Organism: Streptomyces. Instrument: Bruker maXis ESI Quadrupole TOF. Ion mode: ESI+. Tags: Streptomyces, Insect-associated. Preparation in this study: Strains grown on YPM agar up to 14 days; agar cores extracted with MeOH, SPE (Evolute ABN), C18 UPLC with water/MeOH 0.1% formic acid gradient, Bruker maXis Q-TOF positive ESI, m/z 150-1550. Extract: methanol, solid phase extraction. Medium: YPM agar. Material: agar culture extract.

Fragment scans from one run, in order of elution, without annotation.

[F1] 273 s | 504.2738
[223.1046,3];[237.1206,4];[308.1572,36];[309.1620,5];[320.1576,17];[321.1622,3];[391.1939,100];[392.1982,22];[393.1985,3];[421.2413,10];[422.2431,3];[504.2780,54]

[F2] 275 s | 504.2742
[223.1051,3];[237.1192,3];[308.1577,32];[309.1586,6];[320.1576,21];[321.1601,5];[334.1400,4];[391.1937,100];[392.1973,27];[393.2008,5];[421.2412,8];[422.2444,3];[504.2769,65]

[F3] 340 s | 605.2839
[308.1584,5];[391.1937,5];[421.1702,5];[449.2000,10];[492.2055,36];[493.2079,14];[605.2888,100]

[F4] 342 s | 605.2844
[308.1550,8];[419.1903,5];[421.1666,7];[449.2022,6];[492.2039,40];[493.2086,12];[494.2090,6];[504.2789,5];[605.2876,100]

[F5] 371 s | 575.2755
[308.1599,15];[334.1361,7];[391.1566,12];[419.1963,6];[462.1958,48];[463.1990,9];[547.2823,5];[575.2786,100]

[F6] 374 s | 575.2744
[209.0900,6];[237.1193,4];[308.1557,7];[309.1625,5];[322.1738,3];[391.1581,9];[392.1621,8];[417.1737,3];[462.1950,55];[463.1977,13];[530.2557,5];[575.2781,100]

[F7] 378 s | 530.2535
[346.1359,7];[417.1723,21];[418.1759,5];[530.2567,100]

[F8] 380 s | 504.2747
[411.2217,5];[460.2494,12];[476.2841,7];[504.2776,100]

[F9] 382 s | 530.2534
[346.1361,12];[347.1397,3];[417.1738,18];[418.1785,5];[530.2564,100]

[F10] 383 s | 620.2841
[308.1568,7];[348.1516,6];[375.1609,5];[419.1914,17];[436.1682,17];[507.2043,70];[508.2057,15];[620.2885,100]

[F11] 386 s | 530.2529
[346.1372,13];[417.1732,19];[418.1786,5];[530.2556,100]

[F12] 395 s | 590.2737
[308.1588,10];[406.1583,36];[407.1629,10];[433.2026,17];[477.1947,98];[478.1972,31];[530.2602,9];[546.2882,6];[562.2839,5];[590.2795,100]

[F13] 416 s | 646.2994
[300.1921,8];[391.1919,5];[418.1951,17];[419.1915,5];[421.2429,5];[489.2297,100];[490.2309,20];[504.2766,23];[505.2788,7];[602.3140,56];[603.3163,26];[604.3235,10];[642.3174,7];[644.3015,7]

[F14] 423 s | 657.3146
[330.1426,5];[391.1932,11];[473.1975,16];[504.2824,8];[512.2091,4];[540.2493,5];[544.2360,54];[545.2391,13];[657.3196,100]

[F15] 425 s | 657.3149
[209.0882,4];[391.1922,6];[473.1979,10];[474.1967,4];[504.2781,5];[512.2126,6];[540.2452,4];[541.2422,5];[544.2349,50];[545.2385,16];[625.2968,8];[657.3193,100]

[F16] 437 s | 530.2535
[346.1363,33];[347.1389,10];[417.1730,100];[418.1768,24];[419.1787,4];[530.2551,8]

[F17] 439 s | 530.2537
[346.1367,32];[347.1389,7];[417.1738,100];[418.1762,25];[419.1809,4];[530.2574,6]

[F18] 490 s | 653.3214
[308.1574,4];[391.1949,6];[469.2046,16];[470.2077,5];[498.2325,4];[504.2805,5];[505.2796,4];[540.2410,100];[541.2429,31];[542.2188,12];[637.2908,3];[653.3253,49]

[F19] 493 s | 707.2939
[308.1573,6];[337.1313,4];[479.1881,16];[480.1945,8];[550.2253,100];[551.2294,33];[552.2305,9];[663.3097,52];[664.3113,21];[665.3173,7]

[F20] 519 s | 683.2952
[203.1381,2];[209.0887,2];[308.1570,4];[320.1572,3];[391.1943,13];[392.1980,2];[417.1710,2];[495.1801,3];[499.1787,7];[500.1819,4];[504.2769,15];[505.2816,4];[544.2029,2];[566.2205,7];[567.2221,3];[570.2153,91];[571.2183,23];[572.2212,6];[655.3005,2];[679.3025,5];[680.3037,4];[683.2996,100]

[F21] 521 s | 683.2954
[308.1566,2];[322.1755,2];[391.1943,14];[392.1968,3];[499.1801,9];[500.1815,3];[504.2779,18];[505.2798,5];[566.2204,4];[570.2158,100];[571.2190,23];[572.2200,8];[679.3039,2];[680.3065,2];[683.2998,100]

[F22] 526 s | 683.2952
[203.1407,2];[209.0885,3];[308.1594,4];[320.1596,3];[322.1742,2];[346.1348,2];[356.1206,3];[391.1937,16];[392.1965,3];[421.2404,2];[495.1816,3];[499.1772,9];[504.2780,14];[505.2809,3];[506.2817,2];[521.6930,2];[526.2637,2];[565.2347,3];[566.2181,10];[567.2198,8];[570.2149,89];[571.2186,19];[572.2243,4];[679.3038,5];[680.3046,4];[683.2989,100]

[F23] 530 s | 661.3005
[169.0992,2];[187.1091,3];[197.1264,2];[203.1394,7];[282.1799,4];[300.1908,22];[301.1938,3];[399.2599,4];[504.2774,7];[530.2570,4];[540.2351,2];[548.2370,2];[592.7458,2];[595.7543,4];[596.2549,3];[601.7513,2];[604.7606,13];[605.2617,9];[605.7659,4];[606.2666,2];[619.3112,3];[628.3188,3];[633.3205,3];[652.3030,3];[658.2961,3];[658.7957,5];[659.3049,3];[661.3032,100]

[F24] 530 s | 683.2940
[308.1572,5];[322.1739,3];[391.1931,15];[392.1969,6];[393.2036,4];[417.1729,8];[421.2431,3];[495.1869,5];[496.1866,5];[499.1771,13];[504.2775,29];[505.2821,9];[506.2850,4];[526.2620,4];[530.2563,7];[540.2386,6];[542.2123,5];[542.7080,3];[552.2424,5];[566.2197,14];[567.2261,9];[570.2153,100];[571.2185,25];[679.3014,12];[680.3066,14];[681.3102,3];[683.2994,97]

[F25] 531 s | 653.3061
[169.0985,10];[187.1093,9];[203.1400,48];[268.1661,16];[282.1802,11];[300.1910,100];[301.1940,22];[399.2597,9];[504.2738,8];[530.2599,10];[564.7837,8];[575.7560,9];[596.7654,16];[597.2614,10];[597.7600,7];[627.3084,8];[627.8109,10];[631.7972,10];[632.3020,23];[632.8026,7];[633.3052,11];[636.3144,10];[636.8139,15];[641.3091,8];[641.8095,14];[650.3087,10];[650.8074,8];[653.3060,96]

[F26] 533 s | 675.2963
[203.1392,7];[300.1920,13];[504.2777,14];[505.2794,9];[530.2581,10];[541.2141,7];[573.3001,6];[575.2556,9];[589.2581,6];[589.7592,6];[596.7637,18];[597.2659,11];[608.3286,10];[631.7972,11];[632.2954,9];[632.7962,8];[644.7901,10];[645.2924,9];[645.7983,20];[646.3021,14];[652.3154,26];[653.3056,100];[653.8066,82];[654.3019,49];[654.8129,9];[655.2993,24];[667.7915,7];[675.3024,7]

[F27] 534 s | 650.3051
[167.0819,15];[169.0995,9];[187.1089,9];[197.1284,10];[203.1391,47];[282.1805,16];[300.1914,100];[301.1940,13];[504.2774,9];[573.2967,9];[592.7818,14];[593.2865,12];[596.7635,20];[597.2677,17];[597.7751,12];[627.3068,16];[627.8132,16];[632.3015,13];[632.8026,13];[636.3145,10];[636.8149,13];[641.3054,21];[641.8064,10];[642.3049,11];[647.2900,13];[647.7863,15];[648.2952,9];[650.3094,9]

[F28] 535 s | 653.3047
[167.0822,6];[169.0992,7];[187.1103,6];[203.1394,42];[268.1660,7];[282.1807,8];[300.1910,100];[301.1948,18];[399.2585,7];[482.2950,9];[541.2178,7];[575.7572,8];[584.7618,6];[596.7646,16];[597.2632,16];[597.7617,8];[608.3268,6];[627.3076,8];[631.7962,8];[632.3029,13];[632.8005,12];[636.3133,7];[636.8144,8];[641.3085,11];[641.8052,7];[650.3073,7];[650.8097,7];[653.3065,85]

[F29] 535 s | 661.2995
[203.1404,5];[268.1632,3];[282.1824,3];[300.1916,23];[301.1940,4];[399.2600,5];[504.2781,7];[530.2104,2];[530.2553,6];[531.2653,2];[569.7424,2];[596.2580,2];[604.7611,11];[605.2639,5];[605.7650,3];[610.3102,2];[624.3057,2];[628.3167,2];[633.3135,2];[633.8076,2];[639.3080,3];[652.3124,4];[654.2935,2];[658.2637,2];[658.2949,4];[658.7950,3];[659.3036,3];[661.3041,100]

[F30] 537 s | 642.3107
[169.1341,6];[187.1070,9];[197.1304,7];[203.1401,26];[204.1411,8];[268.1661,6];[282.1790,9];[300.1919,100];[301.1960,9];[308.1573,5];[342.1440,5];[399.2586,12];[400.2622,6];[490.6835,4];[504.2769,9];[526.2047,7];[530.2579,7];[582.7476,21];[583.2515,22];[583.7526,10];[613.3354,9];[618.8017,6];[624.3103,4];[628.3179,6];[639.2908,47];[639.7925,60];[640.2957,18];[640.7986,8]

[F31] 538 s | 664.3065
[203.1398,20];[300.1916,11];[308.1561,4];[391.1946,15];[417.1750,4];[479.1871,18];[480.1913,6];[504.1946,4];[504.2784,17];[505.2819,7];[530.2577,13];[548.2171,4];[550.2249,100];[551.2293,34];[552.2321,7];[569.2413,7];[569.7466,7];[595.7582,8];[596.2547,6];[596.7543,4];[604.7599,23];[605.2619,13];[605.7630,6];[654.2959,5];[661.3037,15];[661.8015,15];[662.3051,4];[664.3118,29]

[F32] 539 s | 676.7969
[300.1906,18];[504.2771,33];[505.2794,10];[530.2563,19];[541.2155,10];[566.2161,15];[589.2577,27];[589.7593,11];[596.7623,32];[597.2662,14];[632.7944,9];[637.2982,11];[644.7905,17];[645.2948,9];[645.7991,59];[646.3012,51];[646.8025,21];[652.3182,20];[653.3063,90];[653.8071,100];[654.3015,42];[654.8080,11];[655.2994,13];[667.7922,18];[668.2955,19];[668.7958,11];[674.2908,14];[676.7973,9]

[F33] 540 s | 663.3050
[203.1392,23];[209.0900,4];[300.1913,13];[308.1563,7];[320.1574,4];[334.1376,3];[391.1948,16];[479.1884,14];[480.1926,4];[504.2775,20];[505.2802,8];[512.7042,4];[530.2565,14];[539.7074,4];[549.2213,4];[550.2258,100];[551.2288,37];[552.2314,8];[569.2411,7];[569.7441,7];[595.7552,7];[596.2579,6];[604.7607,22];[605.2629,24];[605.7623,9];[661.3016,12];[661.8049,15];[663.3091,88]

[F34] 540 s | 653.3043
[169.0989,12];[187.1087,14];[203.1396,56];[268.1635,9];[282.1789,13];[300.1915,100];[301.1932,18];[399.2599,15];[454.3054,8];[482.2949,11];[504.2788,11];[530.2552,14];[531.2632,8];[532.2626,8];[582.2869,8];[587.7537,9];[588.2846,8];[596.7653,14];[597.2658,14];[598.2513,8];[631.7982,11];[632.3017,19];[632.7990,14];[633.3016,9];[636.3109,10];[641.3087,9];[650.8013,9];[653.3069,79]

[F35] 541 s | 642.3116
[169.0977,6];[187.1076,6];[203.1394,29];[204.1427,7];[243.0768,9];[268.1643,8];[282.1805,13];[286.1767,5];[300.1908,100];[301.1945,21];[399.2598,24];[504.2779,10];[505.2823,8];[526.2075,6];[582.7485,56];[583.2501,41];[583.7486,11];[584.7581,5];[613.3353,9];[614.3341,8];[621.3085,6];[628.3138,6];[633.8062,6];[639.2900,72];[639.7912,72];[640.2925,30];[640.8016,13]

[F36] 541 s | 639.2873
[169.0991,7];[187.1077,7];[203.1392,26];[243.0762,5];[268.1656,6];[282.1784,11];[300.1913,87];[301.1936,15];[342.1432,7];[354.2363,5];[391.1908,6];[399.2577,14];[439.1941,5];[472.6924,7];[504.2759,12];[505.2760,6];[530.2579,5];[572.2713,7];[580.2407,5];[580.7778,5];[582.7493,55];[583.2487,23];[583.7494,10];[613.3300,8];[639.2909,100]

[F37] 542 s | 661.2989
[169.0992,5];[203.1384,12];[282.1812,4];[300.1919,23];[301.1960,4];[399.2567,5];[464.2902,4];[482.2948,4];[504.2755,9];[530.2564,3];[550.2238,15];[583.7603,4];[595.7525,5];[604.2602,4];[604.7628,18];[605.2609,13];[605.7610,5];[611.2767,3];[633.3149,4];[639.8053,4];[642.8095,3];[646.7858,4];[650.2972,4];[651.3058,4];[657.3107,4];[658.7939,6];[659.3024,4];[661.3027,100]

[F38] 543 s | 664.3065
[203.1400,25];[300.1913,16];[308.1574,14];[327.1521,7];[391.1948,20];[392.1990,9];[417.1724,7];[479.1895,21];[480.1936,8];[504.2769,36];[505.2802,13];[512.6992,8];[513.2021,7];[530.2580,22];[531.2645,8];[539.7067,7];[548.2201,8];[550.2258,100];[551.2267,34];[589.2581,7];[595.7578,12];[596.2507,9];[604.7600,24];[605.2622,33];[605.7656,12];[661.3013,18];[661.8030,25];[664.3112,43]

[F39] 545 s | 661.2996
[169.1359,4];[203.1400,15];[282.1802,5];[300.1905,36];[301.1939,8];[399.2599,5];[482.2999,5];[504.2756,8];[530.2568,10];[550.2258,7];[586.7465,5];[604.7614,19];[605.2623,8];[605.7659,7];[639.8005,5];[640.3014,6];[640.8003,4];[645.2876,6];[647.7957,4];[650.7995,5];[653.3228,5];[656.7979,7];[657.3122,5];[657.8053,4];[658.2875,4];[658.7950,4];[659.3065,8];[661.3029,100]

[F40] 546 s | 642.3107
[169.0992,9];[169.1355,4];[187.1064,6];[203.1400,25];[268.1660,6];[282.1799,11];[286.1750,5];[300.1915,46];[301.1945,17];[399.2581,5];[439.1952,4];[504.2801,9];[530.2648,6];[531.2623,7];[582.7479,28];[583.2496,16];[583.7460,7];[586.2716,5];[613.3331,6];[625.8026,5];[628.3140,8];[634.7977,7];[639.2888,100];[639.7927,66];[640.2953,25];[640.7974,15]

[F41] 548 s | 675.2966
[203.1405,8];[300.1920,25];[391.1920,6];[423.1945,5];[504.2753,26];[530.2560,16];[589.2590,10];[593.7499,8];[596.7643,18];[597.2639,16];[597.7679,7];[628.3228,6];[631.7983,9];[632.3000,6];[637.2957,7];[644.2980,5];[645.7996,29];[646.2993,24];[646.7997,7];[652.3157,30];[653.3061,100];[653.8068,67];[654.3011,38];[654.8051,8];[655.3017,15];[667.7930,7];[668.2963,6];[675.3023,7]

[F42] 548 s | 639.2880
[169.0997,9];[197.1277,7];[203.1396,23];[268.1662,7];[282.1812,5];[300.1918,42];[301.1916,4];[399.2602,6];[504.2761,8];[526.2061,5];[526.7075,6];[530.2579,9];[531.2579,5];[575.7675,5];[579.7408,5];[580.2430,4];[582.7491,41];[583.2501,12];[583.7487,9];[584.2479,5];[618.8080,5];[620.2940,5];[628.3081,5];[639.2911,100]

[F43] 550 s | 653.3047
[169.0977,9];[169.1349,8];[185.1283,7];[187.1090,11];[197.1274,12];[203.1398,39];[268.1640,11];[282.1822,11];[300.1922,100];[301.1953,14];[399.2592,13];[504.2809,8];[530.2563,23];[575.7619,11];[576.7689,8];[595.7525,9];[596.7618,13];[597.2658,8];[620.8088,8];[632.2992,24];[632.8018,23];[633.3054,12];[634.3000,13];[636.3135,9];[640.7881,10];[643.2943,9];[650.3029,8];[653.3073,63]

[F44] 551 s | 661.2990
[169.0986,11];[203.1393,17];[226.9503,7];[300.1907,64];[301.1940,10];[399.2589,9];[482.2938,8];[504.2763,15];[505.2811,7];[530.2577,24];[531.2590,8];[550.2264,10];[602.7633,7];[603.7701,12];[604.7598,24];[605.2617,11];[633.8070,7];[640.3043,7];[640.7902,9];[643.7947,8];[645.2884,13];[647.7999,8];[657.2700,9];[657.3123,10];[657.8070,7];[658.2703,7];[659.3062,8];[661.3033,100]

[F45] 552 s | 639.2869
[169.0979,8];[185.1309,5];[187.1091,6];[197.1283,7];[203.1398,18];[268.1643,8];[282.1792,6];[300.1908,69];[301.1945,15];[399.2590,7];[482.2972,5];[504.2764,8];[505.2850,6];[526.2084,5];[530.2573,10];[580.2000,4];[580.2449,7];[582.7486,48];[583.2513,30];[583.7529,11];[584.2500,9];[588.2516,5];[620.2980,7];[634.7986,5];[635.3040,5];[636.7952,5];[637.2988,5];[639.2911,100]

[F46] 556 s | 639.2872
[169.0995,8];[169.1350,5];[187.1075,7];[197.1275,4];[203.1396,34];[204.1434,3];[268.1669,4];[282.1805,7];[287.1020,10];[300.1908,54];[301.1959,12];[399.2609,6];[482.3006,4];[483.3054,3];[504.2778,6];[526.2088,3];[530.2580,8];[531.2636,3];[578.2187,3];[579.7426,3];[582.7483,36];[583.2502,16];[583.7529,9];[584.2529,3];[621.3152,3];[634.8073,4];[635.7957,3];[639.2898,100]

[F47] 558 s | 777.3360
[203.1398,4];[300.1921,4];[308.1577,6];[322.1720,3];[391.1933,3];[504.2793,8];[505.2837,3];[561.1923,9];[562.1996,3];[593.2200,22];[594.2254,6];[632.2298,38];[633.2357,16];[634.2342,5];[664.2576,75];[665.2606,22];[666.2622,6];[745.3152,49];[746.3203,20];[747.3226,7];[777.3412,100]

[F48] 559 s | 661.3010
[187.1091,4];[203.1396,10];[300.1909,29];[301.1945,5];[482.2962,4];[504.2761,5];[530.2584,10];[531.2581,4];[548.2225,4];[586.7476,4];[595.7561,5];[603.7711,25];[604.2717,20];[604.7639,16];[605.2635,12];[605.7664,5];[638.7964,4];[640.2997,4];[643.2921,5];[644.3005,4];[645.2906,6];[646.7899,4];[647.7901,4];[649.2917,4];[652.2988,11];[652.7968,9];[659.3052,9];[661.3044,100]

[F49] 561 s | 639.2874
[169.0983,7];[169.1349,5];[187.1083,6];[197.1324,5];[203.1399,21];[268.1674,4];[282.1801,4];[287.1025,3];[300.1911,42];[301.1941,9];[391.1962,3];[399.2577,8];[482.2965,5];[504.2764,8];[505.2808,3];[526.2061,5];[526.7064,4];[530.2587,5];[552.2717,2];[582.7482,29];[583.2488,17];[583.7506,7];[589.7880,3];[607.3057,3];[620.3018,3];[621.8098,4];[634.3006,3];[639.2909,100]

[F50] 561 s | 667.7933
[187.1090,8];[203.1386,22];[282.1800,10];[300.1913,39];[301.1929,8];[504.2777,34];[530.2067,10];[530.2560,41];[531.2624,9];[578.2643,10];[586.7487,15];[587.2561,9];[602.2484,8];[610.7607,16];[611.2572,25];[643.2903,26];[643.7949,13];[645.7991,23];[646.2969,11];[647.2932,9];[647.7914,9];[652.3135,9];[658.7910,22];[659.2902,19];[662.8046,9];[663.3079,14];[664.3093,15];[667.7998,100]

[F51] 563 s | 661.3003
[203.1398,13];[282.1812,3];[300.1916,26];[301.1942,6];[482.2951,3];[504.2790,8];[505.2824,3];[530.2582,9];[548.2220,3];[586.7462,4];[587.2516,3];[594.2635,3];[603.7690,11];[604.2740,6];[604.7612,19];[605.2643,19];[605.7642,5];[639.8026,3];[640.7936,4];[643.2925,4];[646.7881,3];[649.7917,4];[652.2983,14];[652.7979,12];[653.3005,4];[658.2983,3];[659.3037,6];[661.3043,100]
